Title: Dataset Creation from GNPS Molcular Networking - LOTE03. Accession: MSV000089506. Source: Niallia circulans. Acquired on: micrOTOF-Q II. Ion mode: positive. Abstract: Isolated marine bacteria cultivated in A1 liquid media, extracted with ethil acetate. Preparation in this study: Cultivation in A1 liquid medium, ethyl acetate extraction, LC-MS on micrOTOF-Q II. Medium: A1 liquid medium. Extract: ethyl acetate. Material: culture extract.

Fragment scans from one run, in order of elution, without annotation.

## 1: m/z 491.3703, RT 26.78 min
high [>30%]: m/z 105.068	117.089	291.229	301.138	302.130	325.279	327.194	341.255	349.244	367.260	407.308	489.284
mid [5-30%]: m/z 158.081	299.251	369.176	457.358	465.246	473.307

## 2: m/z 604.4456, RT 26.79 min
high [>30%]: m/z 105.066	305.237	587.411	588.415
mid [5-30%]: m/z 103.045	106.067	107.073	293.199	299.245	301.138	321.220	349.279	355.260	359.213	403.222	447.274	448.259	602.394

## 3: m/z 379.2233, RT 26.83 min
high [>30%]: m/z 98.981	304.268	322.287	377.250
mid [5-30%]: m/z 89.050	91.040	95.078	104.059	113.016	280.251	281.221	284.297	287.258	299.955	343.216	362.255	363.308	368.452

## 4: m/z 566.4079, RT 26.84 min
high [>30%]: m/z 566.404
mid [5-30%]: m/z 136.067
low [<5%]: m/z 299.264	309.181	321.232	339.265	357.279	371.226	413.342	414.338	529.286	533.447	548.381	549.408	553.442	563.273	563.490	564.395

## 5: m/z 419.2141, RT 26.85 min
high [>30%]: m/z 295.228	299.255	419.218
mid [5-30%]: m/z 105.067	277.220	296.229	365.304	366.306	401.188	417.284
low [<5%]: m/z 130.012	278.223	297.221	321.237	339.242	347.281	375.268	382.327

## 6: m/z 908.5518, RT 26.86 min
high [>30%]: m/z 105.095	106.106	299.242	314.168	321.236	324.961	328.159	343.126	347.243	355.263	371.966	411.255	424.307	497.428	515.340	613.258	860.330	893.596

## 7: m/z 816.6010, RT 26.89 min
high [>30%]: m/z 355.262	356.265
mid [5-30%]: m/z 357.272	373.268	374.282	728.530	746.554	763.539	764.556	765.551	781.557	782.565	783.566	799.568	800.571	816.602
low [<5%]: m/z 745.551	801.560

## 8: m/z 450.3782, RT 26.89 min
high [>30%]: m/z 105.069	121.063	145.121	277.218	281.176	284.172	296.248	325.265	333.260	363.289	374.158	414.278	417.312	431.289	432.288	433.249	434.276	448.359

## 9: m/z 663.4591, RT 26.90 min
high [>30%]: m/z 327.082	383.133	439.197	551.331	607.385	608.397
mid [5-30%]: m/z 321.241	343.205	363.287	364.286	365.250	366.296	367.207	384.153	495.266	551.476	609.400	661.372

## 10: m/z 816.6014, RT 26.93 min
high [>30%]: m/z 355.263	356.265
mid [5-30%]: m/z 337.249	357.265	373.274	728.529	745.536	746.547	763.547	764.550	781.559	782.559	783.562	799.572	800.573	801.578	816.598
low [<5%]: m/z 765.558

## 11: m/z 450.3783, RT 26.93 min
high [>30%]: m/z 105.064	145.119	326.197	378.220	414.293	448.283
mid [5-30%]: m/z 109.101	158.868	281.182	283.156	295.223	305.123	307.104	325.258	397.290	416.294	433.338	434.063

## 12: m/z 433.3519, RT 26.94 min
high [>30%]: m/z 414.320	415.316
mid [5-30%]: m/z 104.068	105.066	112.116	115.071	296.244	300.271	305.165	312.164	317.263	347.228	355.290	396.334	397.295	399.259	400.276	431.296

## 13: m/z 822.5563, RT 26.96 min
high [>30%]: m/z 423.303	425.215	822.553
mid [5-30%]: m/z 413.269	414.269	421.284	424.297	431.277	432.273
low [<5%]: m/z 403.240	415.247

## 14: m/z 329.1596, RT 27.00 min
high [>30%]: m/z 105.069	327.230
mid [5-30%]: m/z 103.054	106.077	107.072	111.129	119.080	122.107	161.109	281.098	295.184	310.302	311.223	312.207	313.256	316.957
low [<5%]: m/z 131.878	293.948

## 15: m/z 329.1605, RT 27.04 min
high [>30%]: m/z 105.065
mid [5-30%]: m/z 104.978	106.071	122.095	124.075	164.107	269.157	276.249	282.166	282.279	284.312	287.133	293.263	298.193	299.344	310.326	313.248	327.215

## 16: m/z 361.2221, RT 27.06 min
high [>30%]: m/z 103.044	105.047	109.086	111.022	119.088	129.011	261.111	277.345	283.106	300.130	304.156	304.314	309.291	318.225	319.225	341.287	345.260	359.224

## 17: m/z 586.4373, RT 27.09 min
high [>30%]: m/z 105.068	291.221	425.216
mid [5-30%]: m/z 117.087	122.105	285.256	299.259	313.275	365.192	365.342	399.297	421.292	423.310	426.228	453.345	567.512	584.354	584.447

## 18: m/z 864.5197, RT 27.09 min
high [>30%]: m/z 299.253	425.215	495.261	663.458	849.525
mid [5-30%]: m/z 97.101	105.068	109.035	285.228	318.221	423.300	435.255	453.248	454.275	459.307	465.333	466.289	471.267

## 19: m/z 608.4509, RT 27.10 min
high [>30%]: m/z 105.063	107.097	291.224	329.153	349.249	382.250	407.293	419.222	441.198	514.391	571.424	591.384	605.447	606.404	608.447
mid [5-30%]: m/z 409.262	516.284	606.519

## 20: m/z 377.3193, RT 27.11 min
high [>30%]: m/z 98.977	375.255
mid [5-30%]: m/z 96.084	105.062	106.081	264.104	277.282	278.104	283.130	305.249	319.244	325.152	341.290	343.235	356.983	359.136	361.279	362.274

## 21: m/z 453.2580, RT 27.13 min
high [>30%]: m/z 299.261	451.299
mid [5-30%]: m/z 97.065	105.067	106.072	277.219	293.168	300.262	301.230	309.206	317.203	333.222	391.316	402.264	407.370	419.313	434.245	435.268

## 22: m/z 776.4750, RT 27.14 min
high [>30%]: m/z 105.067	425.213	656.381	759.459	761.513
mid [5-30%]: m/z 309.185	337.257	341.325	377.268	379.218	423.303	551.315	552.338	589.520	605.550	655.400	760.455	762.484

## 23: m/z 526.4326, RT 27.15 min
high [>30%]: m/z 327.201	509.406	510.403
mid [5-30%]: m/z 105.077	271.265	315.283	328.196	329.193	382.300	465.367	471.344	472.382	511.387	524.342	524.577
low [<5%]: m/z 305.204	316.304	321.237

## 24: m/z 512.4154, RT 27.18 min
high [>30%]: m/z 327.199	495.385
mid [5-30%]: m/z 283.175	301.270	309.193	328.203	407.330	496.392	497.383	512.418
low [<5%]: m/z 133.088	339.288	510.270

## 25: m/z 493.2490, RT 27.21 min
high [>30%]: m/z 493.252
mid [5-30%]: m/z 269.035	299.260	401.203	491.332
low [<5%]: m/z 105.081	106.112	301.136	302.145	321.214	331.110	352.260	419.228	431.975	452.703	475.243	476.245	491.540

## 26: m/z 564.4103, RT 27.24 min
high [>30%]: m/z 105.066	117.082	282.289	291.214	299.285	310.314	321.313	353.252	361.221	407.282	425.215	425.334	427.309	478.268	513.485	514.403	544.388	562.317

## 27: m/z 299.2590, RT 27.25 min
high [>30%]: m/z 95.082	97.062	109.098	119.957	121.087	133.089	207.150	263.244	279.240	281.105	281.203	283.263	284.281	297.254
mid [5-30%]: m/z 98.007	99.066	122.037	270.098

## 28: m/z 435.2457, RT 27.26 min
high [>30%]: m/z 421.342	433.296
mid [5-30%]: m/z 106.070	133.084	283.242	297.244	299.224	315.290	354.361	356.199	357.270	375.168	376.240	393.339	401.333	415.290	418.285	419.318

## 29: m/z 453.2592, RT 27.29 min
high [>30%]: m/z 299.259	451.301
mid [5-30%]: m/z 98.979	279.222	300.255	369.198	379.229
low [<5%]: m/z 93.062	95.086	108.036	265.194	287.255	288.228	337.223	365.215	408.258	435.251	436.236

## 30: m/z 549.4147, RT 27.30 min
high [>30%]: m/z 513.393	514.392
mid [5-30%]: m/z 321.260	339.269	340.261	357.271	495.371	496.374	515.401	547.411
low [<5%]: m/z 109.099	121.097	295.238	299.261	358.281	516.401

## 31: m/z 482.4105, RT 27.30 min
high [>30%]: m/z 283.176	357.278	465.375
mid [5-30%]: m/z 95.069	105.071	111.039	124.939	133.086	137.082	284.172	299.259	315.300	329.228	347.258	358.280	441.207	466.373	480.278

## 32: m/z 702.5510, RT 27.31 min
high [>30%]: m/z 503.314	685.503
mid [5-30%]: m/z 105.067	283.270	299.229	309.197	315.288	357.278	369.364	397.238	425.209	493.229	517.350	563.468	641.495	686.502	687.508	700.461

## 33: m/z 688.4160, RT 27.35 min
high [>30%]: m/z 105.068	463.267	567.336	568.336	686.440
mid [5-30%]: m/z 121.069	355.253	371.214	462.241	464.256	503.298	551.509	568.492	575.529	671.418	673.467	674.459	685.444

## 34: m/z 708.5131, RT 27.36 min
high [>30%]: m/z 439.203	495.265	663.452	664.457	708.508
mid [5-30%]: m/z 299.219	327.072	383.144	384.141	412.254	431.223	440.206	496.269	593.375	607.387	665.443	666.461	706.465

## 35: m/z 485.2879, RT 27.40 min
high [>30%]: m/z 299.254
mid [5-30%]: m/z 98.981	283.170	466.372
low [<5%]: m/z 105.065	300.275	379.221	433.367	435.245	449.320	465.370

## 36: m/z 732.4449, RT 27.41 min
high [>30%]: m/z 105.066	507.288	611.343	612.363	715.426	716.418	717.468	718.513	730.514
mid [5-30%]: m/z 353.265	391.303	419.237	423.302	547.341	613.363	713.496	729.524	730.754

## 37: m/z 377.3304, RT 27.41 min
high [>30%]: m/z 363.312
mid [5-30%]: m/z 95.081	98.977	105.023	123.076	262.144	270.227	274.091	276.126	291.214	293.169	317.153	319.274	322.164	345.265	358.271	359.312	375.266

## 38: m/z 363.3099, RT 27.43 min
high [>30%]: m/z 344.265	361.268
mid [5-30%]: m/z 93.062	106.064	109.084	133.119	257.259	267.038	269.147	281.217	284.220	286.220	305.074	305.201	326.222	347.256	348.210	360.374

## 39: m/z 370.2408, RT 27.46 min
high [>30%]: m/z 105.069	368.424	370.237
mid [5-30%]: m/z 99.022	106.071	126.035	352.235
low [<5%]: m/z 98.003	103.050	329.169	353.235

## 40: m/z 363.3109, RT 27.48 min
high [>30%]: m/z 361.270
mid [5-30%]: m/z 89.056	97.115	133.083	223.146	269.248	277.204	300.877	307.175	311.252	319.282	322.232	328.246	344.266	345.326	347.163	347.289	363.310

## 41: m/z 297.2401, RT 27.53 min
high [>30%]: m/z 297.238
low [<5%]: m/z 91.052	107.097	145.003	172.070	197.923	263.217	279.107	295.248

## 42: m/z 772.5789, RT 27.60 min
high [>30%]: m/z 772.575
mid [5-30%]: m/z 111.063	115.070	297.937	299.239	331.238	356.954	358.238	410.296	423.142	423.327	425.298	468.250	477.132	586.244	661.428	755.567	756.549

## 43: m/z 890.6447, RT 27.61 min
high [>30%]: m/z 101.057	423.310	453.239	477.310	493.255	494.254
mid [5-30%]: m/z 337.262	382.286	399.262	405.300	407.275	418.382	423.470	463.186	467.334	603.532	615.162	617.156

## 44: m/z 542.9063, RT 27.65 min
high [>30%]: m/z 273.141	291.200	349.251	407.297	507.376	525.399	526.403
mid [5-30%]: m/z 109.097	117.088	175.120	327.194	339.277	398.321	417.350	509.381	515.366	524.366	541.253

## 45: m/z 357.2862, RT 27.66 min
high [>30%]: m/z 105.068	321.280
mid [5-30%]: m/z 91.052	95.075	103.053	106.071	107.080	122.096	322.283	323.261	339.288	355.293	357.290
low [<5%]: m/z 121.091	145.083	146.051	275.254	287.168

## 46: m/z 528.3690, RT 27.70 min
high [>30%]: m/z 357.278
mid [5-30%]: m/z 327.201	339.265	358.285	509.406
low [<5%]: m/z 109.093	340.268	359.289	510.413

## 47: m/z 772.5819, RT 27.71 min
high [>30%]: m/z 772.575
mid [5-30%]: m/z 423.295	755.551	756.559
low [<5%]: m/z 110.055	111.064	117.090	157.116	273.213	331.257	332.249	349.246	367.259	368.302	425.324	457.161	458.177	483.352

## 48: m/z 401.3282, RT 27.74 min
high [>30%]: m/z 277.216	295.225	365.304
mid [5-30%]: m/z 95.080	105.067	259.209	273.210	278.217	296.232	347.289	366.304	399.309
low [<5%]: m/z 91.048	93.065	111.004	113.086	281.214	367.316

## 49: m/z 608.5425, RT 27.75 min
high [>30%]: m/z 380.329	608.538
mid [5-30%]: m/z 98.091	381.331
low [<5%]: m/z 382.344

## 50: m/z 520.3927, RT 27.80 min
high [>30%]: m/z 105.073	117.086	118.084	291.223	301.149	310.240	313.261	314.282	349.258	365.139	407.303	440.313	465.327	466.335	504.374	505.298	518.289	518.426

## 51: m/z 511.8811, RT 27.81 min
high [>30%]: m/z 105.064	423.189	509.346	509.564
mid [5-30%]: m/z 106.067	111.064	133.085	271.284	281.194	309.183	327.209	425.322	437.022	445.364	476.327	479.384	497.401	510.279

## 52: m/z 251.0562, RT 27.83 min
high [>30%]: m/z 103.053	105.064
mid [5-30%]: m/z 95.034	104.942	105.921	106.092	115.968	123.106	153.073
low [<5%]: m/z 102.957

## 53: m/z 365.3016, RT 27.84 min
high [>30%]: m/z 251.044	295.216
mid [5-30%]: m/z 95.082	96.059	109.093	125.022	152.059	168.059	252.057	277.218	279.220	289.226	291.270	311.161	331.234	345.245	347.293	363.260

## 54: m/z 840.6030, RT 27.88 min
high [>30%]: m/z 339.275	340.274	414.297	415.299	805.582	823.584	840.592
mid [5-30%]: m/z 321.253	322.267	355.259	356.266	357.278	374.280	416.305	787.555	806.593	822.596	824.594

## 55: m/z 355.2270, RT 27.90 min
high [>30%]: m/z 355.231
mid [5-30%]: m/z 105.066	321.277
low [<5%]: m/z 103.059	109.093	122.095	275.264	291.226	293.282	303.262	318.260	319.256	322.281	336.296	337.298	338.942	339.288	353.224

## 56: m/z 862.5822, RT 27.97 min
high [>30%]: m/z 454.302	455.303	456.288
mid [5-30%]: m/z 124.030	283.263	298.118	340.283	345.239	401.803	415.316	423.312	440.327	531.176	541.415	543.134	551.510	660.640	848.556

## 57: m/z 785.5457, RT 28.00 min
high [>30%]: m/z 109.110	133.086	276.149	285.272	295.687	305.780	320.245	329.284	352.236	371.208	423.325	425.204	439.273	456.280	460.318	471.355	593.427	773.513

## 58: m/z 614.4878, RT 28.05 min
high [>30%]: m/z 415.254	614.481
mid [5-30%]: m/z 315.284	327.201	416.252	597.452	598.460	611.542
low [<5%]: m/z 117.085	309.199	353.210	371.229	417.266	427.298	567.142	612.537

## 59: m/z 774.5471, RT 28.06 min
high [>30%]: m/z 255.227	774.557
mid [5-30%]: m/z 318.151	332.153	341.338	355.254	369.216	402.196	423.271	431.345	465.336	575.484	589.520	606.577	738.248	757.540	758.539	759.531

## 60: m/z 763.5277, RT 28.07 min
high [>30%]: m/z 101.065	577.519
mid [5-30%]: m/z 102.068	133.087	265.163	285.276	305.747	311.321	329.301	330.292	423.312	495.257	575.538	578.497	755.031	755.988	760.570	761.491

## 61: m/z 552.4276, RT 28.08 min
high [>30%]: m/z 355.263
mid [5-30%]: m/z 356.267	373.271	374.276	552.423
low [<5%]: m/z 337.247	357.269	499.372

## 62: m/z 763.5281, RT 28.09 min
high [>30%]: m/z 101.067	763.521
mid [5-30%]: m/z 102.062	102.121	285.276	287.179	295.690	329.304	349.785	369.368	376.216	414.294	575.497	576.498	577.522	578.494	755.527	761.490

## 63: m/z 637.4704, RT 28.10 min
high [>30%]: m/z 412.292	635.435
mid [5-30%]: m/z 109.097	283.256	291.223	309.222	319.224	323.196	349.249	369.368	413.290	430.293	431.308	467.332	584.441	619.549	620.461	634.496

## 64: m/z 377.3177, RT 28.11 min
high [>30%]: m/z 98.981	105.031	109.108	121.102	133.089	135.107	155.015	259.129	271.206	305.216	312.137	317.309	325.251	341.178	343.211	358.285	361.263	375.264

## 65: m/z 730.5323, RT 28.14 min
high [>30%]: m/z 255.233	686.436	713.499	730.536
mid [5-30%]: m/z 256.235	331.197	387.294	455.326	538.503	687.430	688.445	714.509	715.498	727.523	728.523
low [<5%]: m/z 257.239	669.479	685.433

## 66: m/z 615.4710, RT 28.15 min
high [>30%]: m/z 415.253	597.454
mid [5-30%]: m/z 309.175	315.290	371.233	416.263	417.255	425.219	598.456	613.528
low [<5%]: m/z 133.080	255.231	327.200	383.249	407.292	567.118	583.378	599.425

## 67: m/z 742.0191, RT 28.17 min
high [>30%]: m/z 282.183	285.272	309.201	315.251	327.746	328.258	329.302	551.491	552.495	733.010	734.490	739.499	740.436
mid [5-30%]: m/z 295.684	375.263	414.302	415.288	733.491

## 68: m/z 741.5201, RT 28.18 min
high [>30%]: m/z 285.280	295.692	309.200	327.199	329.304	353.239	414.280	425.220	551.494	739.521	741.519
mid [5-30%]: m/z 305.736	355.272	397.232	523.436	552.481	634.891	733.499

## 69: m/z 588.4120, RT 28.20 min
high [>30%]: m/z 588.410
mid [5-30%]: m/z 105.071	291.227	318.285	427.291	586.368
low [<5%]: m/z 276.061	292.241	317.210	335.260	359.193	419.138	439.284	445.236	514.514	517.684	529.372	586.609

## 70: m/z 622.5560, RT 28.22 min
high [>30%]: m/z 380.329	622.552
mid [5-30%]: m/z 381.330	382.343	620.528
low [<5%]: m/z 98.086	291.195	292.118	355.276	420.222	425.326	445.307	481.283	528.443	587.416	609.425	619.772	620.389

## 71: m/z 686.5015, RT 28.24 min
high [>30%]: m/z 255.230	669.479	670.480
mid [5-30%]: m/z 256.233	283.164	299.250	309.194	387.306	441.214	609.380	610.392	611.427	666.462	667.463	671.490	684.435
low [<5%]: m/z 369.321	552.221

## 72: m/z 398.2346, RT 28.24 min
high [>30%]: m/z 105.066	398.229
mid [5-30%]: m/z 103.046	106.069	122.096	396.456
low [<5%]: m/z 121.026	149.021

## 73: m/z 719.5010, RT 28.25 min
high [>30%]: m/z 133.084	275.182	285.270	293.204	296.694	329.304	337.260	425.312	431.280	435.267	441.261	551.503	604.366	685.448	702.527	703.480	716.515	717.496

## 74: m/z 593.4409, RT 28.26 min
high [>30%]: m/z 291.212	349.264	350.256	407.291	438.327	465.341	591.371	591.531
mid [5-30%]: m/z 107.087	109.098	136.079	285.243	315.260	321.221	389.249	431.321	493.231	573.448
